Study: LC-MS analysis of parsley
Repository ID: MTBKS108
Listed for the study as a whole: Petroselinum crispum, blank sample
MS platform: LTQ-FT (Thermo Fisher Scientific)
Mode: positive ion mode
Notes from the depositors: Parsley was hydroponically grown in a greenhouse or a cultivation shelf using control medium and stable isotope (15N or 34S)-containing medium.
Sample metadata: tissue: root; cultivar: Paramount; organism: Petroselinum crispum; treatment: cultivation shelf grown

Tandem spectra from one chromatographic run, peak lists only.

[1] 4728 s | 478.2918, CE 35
moz <- c(337.2993, 460.2639)
ab <- c(100, 4)

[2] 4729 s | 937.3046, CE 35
moz <- c(661.1898, 678.1077, 765.5894, 781.1859, 784.5877, 893.6499, 903.8981, 913.5048, 918.6329, 919.6589)
ab <- c(29, 38, 28, 28, 26, 33, 38, 72, 100, 37)

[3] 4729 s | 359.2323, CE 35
moz <- c(276.2202, 282.2885, 296.2883, 300.3054, 314.2654, 317.2660, 324.2824, 331.2803, 341.3727, 342.2964)
ab <- c(10, 3, 3, 4, 13, 6, 11, 13, 32, 100)

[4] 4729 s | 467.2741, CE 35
moz <- c(386.1746, 403.3134, 417.3073, 435.3237, 449.4017)
ab <- c(7, 98, 4, 100, 3)

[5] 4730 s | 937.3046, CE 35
moz <- c(633.4602, 753.2150, 799.3625, 875.6303, 902.7318, 906.8230, 915.9040, 916.5942, 919.4438, 920.6581)
ab <- c(73, 41, 100, 33, 32, 37, 35, 36, 89, 32)

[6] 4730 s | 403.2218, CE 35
moz <- c(251.1919, 274.2780, 291.1524, 347.4171, 357.2383, 358.3552, 368.3058, 375.3011, 385.2587, 386.2775)
ab <- c(33, 14, 7, 11, 10, 11, 12, 61, 61, 100)

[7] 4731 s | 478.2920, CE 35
moz <- c(337.3232, 460.2617)
ab <- c(100, 4)

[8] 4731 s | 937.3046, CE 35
moz <- c(757.7025, 766.4559, 784.6989, 798.4459, 799.4872, 816.2620, 839.4944, 847.3664, 919.2017, 920.4771)
ab <- c(41, 41, 93, 68, 100, 44, 44, 40, 82, 58)

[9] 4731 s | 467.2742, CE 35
moz <- c(308.3716, 386.2532, 403.3333, 417.4090, 435.3212, 449.3914)
ab <- c(2, 6, 94, 4, 100, 4)

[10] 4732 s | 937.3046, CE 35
moz <- c(679.2204, 771.2071, 799.2410, 817.2430, 875.6212, 893.5773, 901.7332, 902.3611, 919.2169, 921.0569)
ab <- c(48, 16, 100, 19, 16, 16, 22, 15, 42, 25)

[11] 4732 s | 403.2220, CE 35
moz <- c(251.1308, 274.1219, 340.3567, 347.2936, 357.2573, 358.2990, 368.2638, 375.3488, 385.2233, 386.2725)
ab <- c(43, 15, 10, 14, 10, 7, 12, 64, 59, 100)

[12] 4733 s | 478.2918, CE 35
moz <- c(337.3380, 460.4063)
ab <- c(100, 5)

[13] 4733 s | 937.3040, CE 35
moz <- c(678.5827, 732.9467, 766.6873, 784.5712, 798.3002, 861.4015, 862.1937, 914.1495, 918.5020, 919.4131)
ab <- c(44, 24, 70, 85, 29, 31, 31, 33, 88, 100)

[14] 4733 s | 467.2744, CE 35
moz <- c(386.3465, 403.2877, 417.3748, 418.3246, 435.3370, 449.3014)
ab <- c(8, 97, 4, 2, 100, 5)

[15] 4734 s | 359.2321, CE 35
moz <- c(276.2980, 282.2974, 296.2623, 300.2650, 314.2701, 317.3310, 324.3358, 331.2984, 341.1734, 342.2798)
ab <- c(10, 4, 3, 5, 11, 5, 12, 11, 43, 100)

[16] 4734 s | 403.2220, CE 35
moz <- c(251.1964, 274.2952, 340.2303, 347.3524, 357.2890, 358.3966, 368.2293, 375.2659, 385.2622, 386.2627)
ab <- c(34, 14, 8, 13, 11, 8, 14, 65, 63, 100)

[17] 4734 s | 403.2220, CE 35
moz <- c(251.1466, 274.1871, 357.3026, 358.3044, 368.2758, 375.3091, 376.3755, 385.2934, 386.2904, 387.2937)
ab <- c(24, 11, 8, 8, 9, 45, 17, 50, 100, 27)

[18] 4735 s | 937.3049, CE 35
moz <- c(561.9606, 766.5806, 769.6703, 771.6902, 783.7181, 784.7164, 889.9185, 915.0444, 918.6287, 919.8346)
ab <- c(22, 35, 23, 22, 45, 61, 28, 28, 100, 60)

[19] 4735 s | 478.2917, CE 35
moz <- c(337.3094, 460.2738)
ab <- c(100, 7)

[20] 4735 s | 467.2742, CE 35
moz <- c(338.4000, 386.3913, 403.2669, 417.3999, 435.3094, 449.3774)
ab <- c(3, 7, 100, 4, 100, 5)

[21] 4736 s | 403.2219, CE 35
moz <- c(251.1350, 274.2236, 340.3610, 347.3252, 357.2421, 358.2647, 368.3696, 375.2635, 385.3026, 386.2931)
ab <- c(30, 13, 8, 13, 9, 8, 11, 58, 56, 100)

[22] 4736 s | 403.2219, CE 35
moz <- c(251.1418, 274.2423, 357.3373, 358.2794, 368.3015, 375.2888, 376.3286, 385.2791, 386.2850, 387.2946)
ab <- c(25, 11, 7, 7, 8, 42, 21, 46, 100, 37)

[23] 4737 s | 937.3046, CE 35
moz <- c(593.3854, 765.5455, 783.3431, 784.5887, 798.4470, 815.8222, 818.3856, 864.6020, 918.6115, 919.5616)
ab <- c(32, 40, 46, 100, 41, 39, 28, 43, 45, 52)

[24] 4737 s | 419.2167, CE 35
moz <- c(225.2177, 273.1585, 290.2136, 373.2999, 374.2636, 383.3143, 384.3419, 391.3921, 401.2382, 402.3452)
ab <- c(17, 36, 17, 16, 11, 11, 18, 9, 100, 28)

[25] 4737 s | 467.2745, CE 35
moz <- c(386.3846, 403.2951, 417.3654, 418.2724, 435.3644, 448.4857, 449.3533)
ab <- c(8, 98, 4, 3, 100, 3, 6)

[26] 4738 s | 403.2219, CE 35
moz <- c(251.1288, 262.2066, 274.2349, 347.3745, 357.3286, 358.3802, 368.3775, 375.2903, 385.2531, 386.2962)
ab <- c(34, 8, 11, 12, 10, 8, 14, 65, 61, 100)

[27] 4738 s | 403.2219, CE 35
moz <- c(251.1461, 274.2488, 347.3265, 357.3105, 368.2739, 375.3086, 376.2969, 385.3230, 386.3057, 387.2904)
ab <- c(29, 12, 8, 8, 9, 49, 12, 60, 100, 22)

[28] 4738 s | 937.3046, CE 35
moz <- c(679.5915, 714.7835, 766.5333, 770.2516, 784.6124, 799.4146, 874.8050, 898.6913, 918.5297, 919.6196)
ab <- c(33, 29, 40, 23, 26, 56, 27, 26, 24, 100)

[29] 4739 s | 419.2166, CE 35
moz <- c(221.0999, 225.1991, 273.1672, 290.2070, 373.2617, 374.2790, 383.3947, 384.3542, 401.3250, 402.3434)
ab <- c(11, 18, 42, 18, 18, 14, 16, 16, 100, 37)

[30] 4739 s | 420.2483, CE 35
moz <- c(225.0355, 273.0474, 274.1782, 290.2209, 373.2649, 374.2600, 384.3018, 401.2656, 402.2403, 403.3618)
ab <- c(19, 62, 22, 27, 17, 23, 25, 100, 88, 19)

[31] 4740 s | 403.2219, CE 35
moz <- c(251.2304, 274.2650, 340.2487, 347.3915, 357.3173, 358.3075, 368.2644, 375.2792, 385.2901, 386.2670)
ab <- c(32, 13, 9, 12, 10, 8, 14, 61, 54, 100)

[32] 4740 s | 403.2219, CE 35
moz <- c(251.1355, 252.1940, 274.2105, 357.2568, 368.2775, 375.2831, 376.3166, 385.2783, 386.2984, 387.2886)
ab <- c(22, 8, 11, 7, 7, 38, 24, 42, 100, 40)

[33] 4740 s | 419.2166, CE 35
moz <- c(225.0121, 249.0599, 273.2495, 290.2003, 373.2969, 374.2793, 383.4411, 384.3075, 401.2692, 402.2346)
ab <- c(14, 9, 40, 18, 12, 14, 15, 15, 100, 32)

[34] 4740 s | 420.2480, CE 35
moz <- c(225.1977, 272.3314, 273.1988, 274.3157, 290.1512, 374.2980, 384.2551, 401.3259, 402.3014, 403.3888)
ab <- c(22, 13, 48, 21, 22, 19, 30, 100, 82, 17)

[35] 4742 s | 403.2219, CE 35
moz <- c(251.1160, 274.2832, 340.2737, 347.2754, 357.2625, 358.3228, 368.3068, 375.2497, 385.2508, 386.3522)
ab <- c(33, 14, 7, 11, 9, 8, 11, 59, 61, 100)

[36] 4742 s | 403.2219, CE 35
moz <- c(251.1392, 252.2337, 274.2289, 358.2979, 368.3311, 375.3082, 376.3468, 385.2737, 386.3075, 387.2804)
ab <- c(23, 6, 9, 8, 8, 41, 22, 45, 100, 37)

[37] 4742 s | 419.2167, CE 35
moz <- c(225.1171, 272.2328, 273.1665, 290.2088, 373.2936, 374.2830, 383.3136, 384.2568, 401.2746, 402.2611)
ab <- c(14, 11, 35, 15, 15, 13, 13, 16, 100, 32)

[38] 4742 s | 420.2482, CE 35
moz <- c(225.0581, 273.1800, 274.2010, 290.2101, 373.2359, 374.2768, 383.3184, 384.3013, 401.2797, 402.2683)
ab <- c(21, 47, 15, 23, 17, 19, 15, 26, 100, 71)

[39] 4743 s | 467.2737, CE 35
moz <- c(338.2655, 386.3322, 403.3127, 417.3259, 418.3778, 422.4284, 435.3153, 449.3141)
ab <- c(4, 10, 99, 5, 3, 3, 100, 7)

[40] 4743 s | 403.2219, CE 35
moz <- c(251.2127, 262.1845, 274.3110, 291.2040, 347.3718, 357.2943, 368.2690, 375.3572, 385.2416, 386.2312)
ab <- c(34, 7, 13, 7, 11, 9, 11, 63, 61, 100)

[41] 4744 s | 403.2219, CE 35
moz <- c(251.1471, 274.2759, 357.3200, 358.2721, 368.2872, 375.3050, 376.3585, 385.2784, 386.2872, 387.3326)
ab <- c(26, 12, 7, 7, 9, 44, 14, 50, 100, 29)

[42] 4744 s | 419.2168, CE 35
moz <- c(225.0939, 272.3111, 273.1947, 290.2263, 373.2579, 374.3354, 383.2297, 384.4088, 401.2142, 402.2364)
ab <- c(16, 12, 36, 21, 15, 16, 14, 13, 100, 37)

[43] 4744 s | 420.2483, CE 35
moz <- c(225.1877, 273.1971, 274.2240, 290.2132, 373.3204, 374.2840, 383.2752, 384.3007, 401.2952, 402.2740)
ab <- c(15, 47, 15, 27, 15, 16, 14, 19, 100, 72)

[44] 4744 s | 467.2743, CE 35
moz <- c(338.3998, 386.3060, 403.2851, 417.4027, 418.3351, 435.3108, 448.8645, 449.5148)
ab <- c(3, 10, 94, 4, 3, 100, 2, 4)

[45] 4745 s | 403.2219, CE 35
moz <- c(251.1598, 262.1060, 274.2162, 340.4109, 347.2872, 357.2829, 368.2544, 375.3457, 385.3514, 386.2706)
ab <- c(36, 8, 15, 8, 13, 10, 16, 68, 72, 100)

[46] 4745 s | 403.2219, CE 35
moz <- c(251.1510, 252.2053, 274.2032, 357.2948, 358.2964, 375.2988, 376.4223, 385.3052, 386.2743, 387.2912)
ab <- c(27, 8, 11, 7, 8, 40, 26, 45, 100, 42)

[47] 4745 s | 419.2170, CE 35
moz <- c(221.0671, 225.1967, 273.1895, 290.2143, 373.2597, 374.2537, 383.2550, 384.3578, 401.2068, 402.2435)
ab <- c(9, 20, 41, 22, 16, 15, 14, 15, 100, 40)

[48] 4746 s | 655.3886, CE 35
moz <- c(323.1561, 400.3879, 457.4724, 527.9570, 595.4620, 610.6510, 611.5912, 632.2849, 636.5112, 637.5344)
ab <- c(17, 17, 15, 19, 53, 36, 16, 16, 95, 100)

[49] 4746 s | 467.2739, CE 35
moz <- c(283.2093, 308.3542, 338.2124, 386.2914, 403.3039, 417.3269, 418.3546, 435.3004, 449.3496)
ab <- c(2, 3, 4, 11, 100, 4, 3, 98, 5)

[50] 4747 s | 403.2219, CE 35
moz <- c(251.2094, 274.2052, 340.2487, 347.3311, 357.2493, 358.3057, 368.3676, 375.3365, 385.3093, 386.2350)
ab <- c(36, 14, 7, 11, 11, 8, 11, 61, 64, 100)

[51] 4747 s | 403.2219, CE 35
moz <- c(251.1566, 274.2473, 347.3306, 357.3201, 368.2932, 375.3236, 376.3321, 385.3286, 386.2727, 387.3276)
ab <- c(26, 11, 8, 8, 9, 49, 9, 56, 100, 16)

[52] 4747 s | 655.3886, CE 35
moz <- c(389.3568, 428.3604, 508.1906, 554.5648, 585.4551, 610.6641, 612.2592, 622.6411, 636.5526, 637.6340)
ab <- c(13, 13, 21, 14, 18, 22, 15, 17, 100, 78)

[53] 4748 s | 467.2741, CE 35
moz <- c(338.3278, 386.2943, 403.2968, 417.3089, 418.3274, 435.3006, 449.4347)
ab <- c(3, 10, 100, 4, 3, 95, 4)

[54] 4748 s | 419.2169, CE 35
moz <- c(225.0688, 272.2093, 273.1580, 290.1554, 373.3202, 374.3027, 383.2548, 384.2491, 401.2750, 402.2710)
ab <- c(12, 9, 44, 21, 12, 13, 12, 18, 100, 32)

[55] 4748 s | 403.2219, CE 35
moz <- c(251.1122, 274.2869, 291.2313, 340.2191, 347.2992, 357.3028, 368.2676, 375.2961, 385.2626, 386.2863)
ab <- c(34, 13, 6, 8, 10, 12, 15, 57, 61, 100)

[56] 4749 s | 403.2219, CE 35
moz <- c(251.1516, 274.2332, 357.3048, 358.3354, 368.2763, 375.2812, 376.3891, 385.2654, 386.2907, 387.3728)
ab <- c(24, 10, 7, 8, 9, 42, 19, 47, 100, 30)

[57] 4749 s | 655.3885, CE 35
moz <- c(324.2769, 441.2436, 486.8746, 577.0285, 591.1077, 595.5365, 610.8638, 627.5740, 636.6153, 637.4458)
ab <- c(23, 18, 17, 16, 19, 29, 17, 17, 68, 100)

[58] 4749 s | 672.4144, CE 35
moz <- c(249.0563, 543.6215, 615.5396, 628.5518, 629.2228, 639.7498, 653.6904, 654.4547, 655.4820, 663.1780)
ab <- c(21, 18, 14, 23, 20, 32, 100, 33, 15, 14)

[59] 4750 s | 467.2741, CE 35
moz <- c(308.2963, 338.3694, 386.3524, 403.3391, 417.4395, 418.4184, 435.3177, 449.4963)
ab <- c(2, 3, 10, 100, 4, 3, 95, 3)

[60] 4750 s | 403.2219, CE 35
moz <- c(251.1260, 262.1273, 274.3034, 347.4194, 357.3120, 358.3808, 368.3407, 375.2533, 385.2356, 386.2803)
ab <- c(33, 8, 11, 13, 9, 8, 12, 60, 59, 100)

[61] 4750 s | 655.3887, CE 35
moz <- c(389.4254, 501.2836, 572.1807, 575.3884, 598.1738, 611.6222, 622.7562, 636.5505, 637.5029, 645.5065)
ab <- c(12, 13, 12, 17, 18, 14, 19, 97, 100, 13)

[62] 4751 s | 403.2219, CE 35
moz <- c(251.1586, 274.2352, 347.3709, 357.3044, 368.3563, 375.3033, 376.3226, 385.2970, 386.2746, 387.2696)
ab <- c(25, 12, 7, 8, 9, 46, 14, 54, 100, 25)

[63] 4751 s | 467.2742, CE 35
moz <- c(308.3843, 338.3292, 386.3066, 403.3448, 417.4285, 418.4279, 435.3170, 449.3125)
ab <- c(3, 3, 11, 100, 4, 3, 91, 3)

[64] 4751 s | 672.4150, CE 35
moz <- c(515.9739, 521.3820, 567.6771, 571.1736, 626.0931, 628.8037, 636.6743, 637.6298, 653.5938, 654.9237)
ab <- c(17, 10, 9, 10, 11, 10, 13, 11, 45, 100)

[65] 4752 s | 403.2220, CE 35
moz <- c(251.1796, 274.2084, 291.1769, 347.3906, 357.3311, 358.3023, 368.3473, 375.3008, 385.3142, 386.2933)
ab <- c(35, 13, 6, 13, 10, 8, 12, 66, 66, 100)

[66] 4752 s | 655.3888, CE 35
moz <- c(349.1895, 495.3785, 568.8773, 581.4980, 597.8408, 601.0927, 610.5923, 634.8887, 636.5552, 637.5328)
ab <- c(12, 12, 13, 12, 13, 16, 18, 15, 93, 100)

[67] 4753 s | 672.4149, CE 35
moz <- c(484.7587, 565.9127, 577.6082, 636.0120, 640.1391, 641.1108, 653.6581, 654.6075, 662.9140, 663.5627)
ab <- c(34, 33, 35, 44, 50, 42, 100, 52, 53, 61)

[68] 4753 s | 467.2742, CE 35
moz <- c(338.4174, 386.2784, 403.3141, 417.3280, 418.3425, 435.3352, 449.3136)
ab <- c(3, 11, 99, 4, 3, 100, 3)

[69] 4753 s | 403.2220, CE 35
moz <- c(251.1861, 274.2452, 347.3309, 357.3269, 368.2988, 375.3040, 376.3213, 385.3121, 386.2844, 387.2966)
ab <- c(25, 10, 8, 7, 8, 44, 10, 53, 100, 18)

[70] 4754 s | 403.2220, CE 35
moz <- c(251.1898, 274.2701, 291.2010, 347.3696, 357.2869, 358.3743, 368.3827, 375.3427, 385.2530, 386.2655)
ab <- c(36, 14, 7, 11, 13, 10, 12, 63, 65, 100)

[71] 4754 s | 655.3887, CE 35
moz <- c(411.3290, 435.2160, 510.0164, 595.1114, 596.5748, 619.8586, 622.5616, 636.6855, 637.5817, 638.5142)
ab <- c(11, 11, 14, 16, 9, 10, 12, 100, 55, 11)

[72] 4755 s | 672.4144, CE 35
moz <- c(333.3992, 453.3968, 506.8430, 580.8101, 608.9339, 640.6033, 653.7842, 654.5297, 655.2043, 670.6217)
ab <- c(22, 32, 22, 25, 22, 23, 95, 100, 49, 23)

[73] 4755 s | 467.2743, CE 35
moz <- c(283.2327, 338.3004, 386.3814, 403.3304, 417.3403, 418.2310, 435.4000, 449.3192)
ab <- c(2, 4, 10, 100, 3, 3, 97, 4)

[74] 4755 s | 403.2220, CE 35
moz <- c(251.1599, 274.2392, 357.2922, 358.2704, 368.3160, 375.3206, 376.2922, 385.2601, 386.2834, 387.2977)
ab <- c(24, 11, 6, 7, 9, 39, 21, 43, 100, 35)

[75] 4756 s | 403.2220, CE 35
moz <- c(251.1068, 274.3124, 340.1549, 347.3584, 357.2337, 358.2924, 368.2867, 375.2872, 385.2607, 386.2585)
ab <- c(32, 14, 8, 11, 9, 7, 12, 57, 61, 100)

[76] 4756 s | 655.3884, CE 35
moz <- c(412.4278, 573.7925, 581.5982, 589.8706, 597.3704, 609.5303, 619.6606, 624.1591, 636.5699, 637.5817)
ab <- c(15, 12, 11, 13, 15, 19, 12, 11, 100, 62)

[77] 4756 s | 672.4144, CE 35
moz <- c(515.7962, 533.4812, 568.5519, 587.6914, 609.7211, 611.0843, 628.2593, 637.3331, 653.6360, 654.7657)
ab <- c(26, 33, 34, 28, 34, 23, 35, 27, 100, 99)

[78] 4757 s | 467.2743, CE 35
moz <- c(386.1927, 403.2961, 417.3463, 418.4076, 435.3276, 449.3777)
ab <- c(10, 100, 4, 3, 98, 3)

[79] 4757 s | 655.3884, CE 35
moz <- c(265.2040, 414.3643, 464.2079, 500.4086, 611.2123, 637.6197, 638.5098, 639.5873, 640.9814, 647.1741)
ab <- c(17, 28, 13, 18, 23, 100, 57, 22, 14, 22)

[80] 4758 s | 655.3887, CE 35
moz <- c(323.2594, 371.6509, 407.0290, 488.3083, 575.2620, 610.2880, 623.6319, 624.8629, 636.5572, 637.5463)
ab <- c(12, 10, 11, 10, 11, 9, 14, 11, 81, 100)

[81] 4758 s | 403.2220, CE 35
moz <- c(251.1402, 274.2070, 340.2230, 347.2726, 357.2659, 358.3825, 368.2889, 375.2620, 385.2780, 386.2587)
ab <- c(34, 12, 8, 11, 8, 7, 13, 60, 61, 100)

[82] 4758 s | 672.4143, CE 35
moz <- c(544.7869, 551.4367, 596.8965, 600.7975, 610.6661, 626.2928, 635.6348, 653.5411, 654.4437, 655.3578)
ab <- c(23, 20, 23, 19, 21, 40, 27, 67, 100, 29)

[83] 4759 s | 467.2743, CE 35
moz <- c(283.1901, 306.3158, 308.3590, 338.2917, 386.2369, 403.3325, 417.3493, 418.2891, 435.3523, 449.3151)
ab <- c(3, 2, 3, 3, 11, 100, 3, 3, 98, 4)

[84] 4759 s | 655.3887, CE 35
moz <- c(414.3020, 498.4293, 500.2862, 531.2837, 609.4909, 618.7711, 626.4446, 637.5762, 638.4764, 639.4471)
ab <- c(35, 14, 17, 16, 31, 14, 24, 100, 96, 39)

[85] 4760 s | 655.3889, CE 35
moz <- c(365.3088, 511.9482, 535.4711, 567.7365, 595.3573, 610.9732, 611.9689, 625.8539, 636.6901, 637.4576)
ab <- c(10, 11, 10, 9, 14, 11, 8, 12, 100, 59)

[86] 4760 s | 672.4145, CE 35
moz <- c(502.8881, 612.6570, 637.2678, 640.4616, 641.1403, 643.8920, 653.9754, 654.7874, 655.6068, 662.9990)
ab <- c(18, 13, 26, 20, 24, 22, 100, 58, 45, 40)

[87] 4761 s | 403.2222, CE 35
moz <- c(251.1302, 274.2129, 340.3658, 347.3549, 357.2715, 358.3711, 368.3576, 375.2619, 385.2481, 386.2722)
ab <- c(33, 13, 12, 10, 10, 8, 13, 60, 65, 100)

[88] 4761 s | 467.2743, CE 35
moz <- c(338.1274, 386.3913, 403.3254, 407.2370, 417.3906, 418.3438, 435.3111, 449.4384)
ab <- c(4, 11, 96, 2, 4, 3, 100, 5)

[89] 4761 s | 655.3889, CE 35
moz <- c(406.9433, 414.3920, 440.3147, 445.3792, 500.3624, 600.4891, 637.5497, 638.4505, 639.5095, 646.7922)
ab <- c(26, 34, 20, 19, 26, 17, 100, 63, 33, 14)

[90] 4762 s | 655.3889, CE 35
moz <- c(492.3297, 551.6884, 572.9274, 583.4210, 609.3806, 625.3870, 631.7703, 636.5471, 637.5856, 638.6791)
ab <- c(10, 13, 15, 8, 16, 17, 12, 100, 90, 8)

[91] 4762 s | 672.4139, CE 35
moz <- c(527.4102, 598.6979, 600.6243, 609.4852, 610.2538, 626.2219, 643.4155, 653.8030, 654.7900, 655.5936)
ab <- c(21, 34, 20, 20, 20, 36, 42, 60, 100, 28)

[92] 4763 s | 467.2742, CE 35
moz <- c(283.1798, 338.3103, 386.3156, 403.3141, 417.3349, 418.3012, 435.3137, 448.4174, 449.3035)
ab <- c(3, 3, 9, 100, 3, 3, 93, 2, 7)

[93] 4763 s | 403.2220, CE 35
moz <- c(251.1849, 274.2320, 340.3034, 347.3189, 357.2071, 358.2867, 368.2246, 375.2733, 385.3331, 386.2954)
ab <- c(33, 15, 11, 9, 12, 8, 15, 54, 65, 100)

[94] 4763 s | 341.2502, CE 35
moz <- c(108.9906, 121.0200, 135.0186, 149.1379, 193.0800, 231.1870, 247.2888, 323.2429)
ab <- c(2, 3, 4, 2, 3, 2, 4, 100)

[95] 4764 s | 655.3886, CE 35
moz <- c(343.2370, 522.7365, 581.6098, 584.5075, 591.4655, 595.4241, 624.6790, 627.8544, 636.6197, 637.5250)
ab <- c(10, 8, 10, 9, 12, 9, 9, 9, 100, 56)

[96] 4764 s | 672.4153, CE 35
moz <- c(531.4377, 602.8815, 612.6684, 617.2452, 626.3032, 636.7573, 644.5468, 653.7139, 654.6271, 655.5128)
ab <- c(34, 30, 32, 30, 65, 27, 27, 89, 96, 100)

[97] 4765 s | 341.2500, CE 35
moz <- c(121.0209, 135.1228, 149.0592, 160.9825, 217.1432, 231.2032, 245.2296, 256.2674, 323.2873)
ab <- c(3, 3, 2, 3, 3, 2, 2, 2, 100)

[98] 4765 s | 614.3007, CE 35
moz <- c(267.2708, 293.2581, 387.0529, 453.4721, 475.5508, 555.5640, 595.3612, 596.4846, 597.6014, 604.8123)
ab <- c(21, 34, 21, 29, 36, 42, 78, 100, 44, 87)

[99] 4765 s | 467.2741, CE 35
moz <- c(386.2786, 403.3743, 407.4351, 417.3716, 418.4189, 422.2379, 435.4077, 448.5130, 449.4636)
ab <- c(8, 89, 2, 2, 4, 3, 100, 4, 12)

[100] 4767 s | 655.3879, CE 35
moz <- c(386.2281, 414.3182, 463.5107, 597.4525, 610.5206, 626.6973, 635.9691, 636.6479, 637.5547, 646.0183)
ab <- c(10, 17, 9, 11, 11, 10, 13, 100, 60, 8)

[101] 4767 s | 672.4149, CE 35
moz <- c(487.3748, 533.1714, 550.2835, 555.6751, 612.2673, 617.7127, 628.6960, 636.5892, 653.5411, 654.5773)
ab <- c(24, 20, 24, 30, 37, 30, 28, 19, 91, 100)

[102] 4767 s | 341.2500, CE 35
moz <- c(109.0384, 121.1053, 135.0941, 161.0934, 217.0801, 231.2588, 245.1338, 305.2567, 323.3070)
ab <- c(2, 3, 4, 2, 2, 2, 2, 4, 100)

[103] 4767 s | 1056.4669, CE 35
moz <- c(473.3984, 599.3732, 617.4164, 746.4539, 764.3416, 891.5052, 909.6139, 994.7598, 1020.5764, 1038.4944)
ab <- c(9, 10, 16, 10, 23, 11, 25, 9, 21, 100)

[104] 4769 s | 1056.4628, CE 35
moz <- c(404.2906, 599.4657, 617.3679, 746.5185, 764.4962, 873.5461, 891.5715, 909.6831, 1020.5383, 1038.4889)
ab <- c(9, 16, 13, 26, 30, 8, 10, 23, 20, 100)

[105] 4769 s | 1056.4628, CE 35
moz <- c(404.3467, 599.3412, 617.3311, 746.4939, 764.3634, 891.4962, 909.4905, 1020.4575, 1038.4559, 1039.5223)
ab <- c(10, 13, 19, 24, 31, 11, 22, 14, 100, 19)

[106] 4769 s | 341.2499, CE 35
moz <- c(109.1246, 121.1111, 135.1224, 147.0028, 231.1977, 299.2061, 305.3592, 323.2809)
ab <- c(2, 2, 4, 2, 3, 2, 3, 100)

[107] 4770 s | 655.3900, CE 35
moz <- c(389.2051, 412.2372, 484.3477, 554.6081, 595.9699, 618.7585, 626.7641, 631.8959, 636.7870, 637.7227)
ab <- c(6, 7, 7, 6, 11, 11, 9, 9, 100, 33)

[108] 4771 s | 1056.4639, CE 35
moz <- c(404.3482, 599.3839, 617.4180, 746.3195, 764.3863, 891.5668, 909.3986, 1020.4620, 1037.7557, 1038.5299)
ab <- c(11, 13, 17, 22, 33, 13, 26, 24, 10, 100)

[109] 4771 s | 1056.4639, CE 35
moz <- c(599.3413, 617.4011, 746.3854, 764.3481, 891.4401, 909.4668, 927.4332, 1020.5226, 1038.5056, 1039.6240)
ab <- c(11, 21, 18, 34, 12, 24, 11, 20, 100, 9)

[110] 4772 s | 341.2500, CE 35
moz <- c(121.1037, 135.0913, 147.1288, 231.2482, 305.3061, 323.2741)
ab <- c(3, 4, 2, 2, 3, 100)

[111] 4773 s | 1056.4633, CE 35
moz <- c(404.3157, 599.4077, 617.3312, 746.3344, 764.3150, 891.5515, 909.6373, 927.4116, 1020.5070, 1038.4868)
ab <- c(11, 15, 18, 23, 28, 14, 21, 14, 20, 100)

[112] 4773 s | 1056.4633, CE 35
moz <- c(599.3746, 617.3727, 746.4346, 764.4077, 891.4459, 909.6052, 927.4125, 1020.5614, 1038.5219, 1039.5657)
ab <- c(11, 20, 19, 33, 10, 21, 10, 18, 100, 15)

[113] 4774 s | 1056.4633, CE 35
moz <- c(600.4066, 618.3885, 747.4509, 764.4627, 765.4177, 910.5543, 928.3335, 1021.5359, 1039.5194, 1040.5955)
ab <- c(10, 13, 14, 12, 19, 18, 11, 17, 100, 12)

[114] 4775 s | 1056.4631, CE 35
moz <- c(404.4048, 599.2854, 617.3303, 746.4619, 764.4536, 891.4822, 909.4661, 1020.5685, 1038.0835, 1038.7036)
ab <- c(11, 17, 24, 27, 38, 16, 29, 23, 21, 100)

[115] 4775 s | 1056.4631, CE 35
moz <- c(599.4211, 617.2318, 746.4182, 764.4053, 891.5182, 909.5209, 927.3811, 1020.4702, 1038.5278, 1039.7020)
ab <- c(10, 17, 20, 30, 13, 17, 12, 18, 100, 15)

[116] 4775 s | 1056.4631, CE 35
moz <- c(600.4081, 618.3685, 747.4133, 764.3829, 765.3659, 892.5637, 910.5553, 1021.4952, 1039.5261, 1040.6865)
ab <- c(10, 11, 17, 11, 25, 12, 19, 18, 100, 10)

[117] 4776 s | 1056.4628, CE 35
moz <- c(404.2599, 473.4139, 599.3749, 617.3818, 746.4645, 764.3408, 891.5304, 909.4740, 1020.4889, 1038.6411)
ab <- c(11, 8, 16, 20, 24, 31, 15, 25, 19, 100)

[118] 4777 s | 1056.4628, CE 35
moz <- c(599.3689, 617.4366, 746.3977, 764.4041, 891.5065, 909.4950, 927.4404, 1020.5557, 1038.4551, 1039.6549)
ab <- c(13, 19, 23, 34, 11, 25, 12, 22, 100, 16)
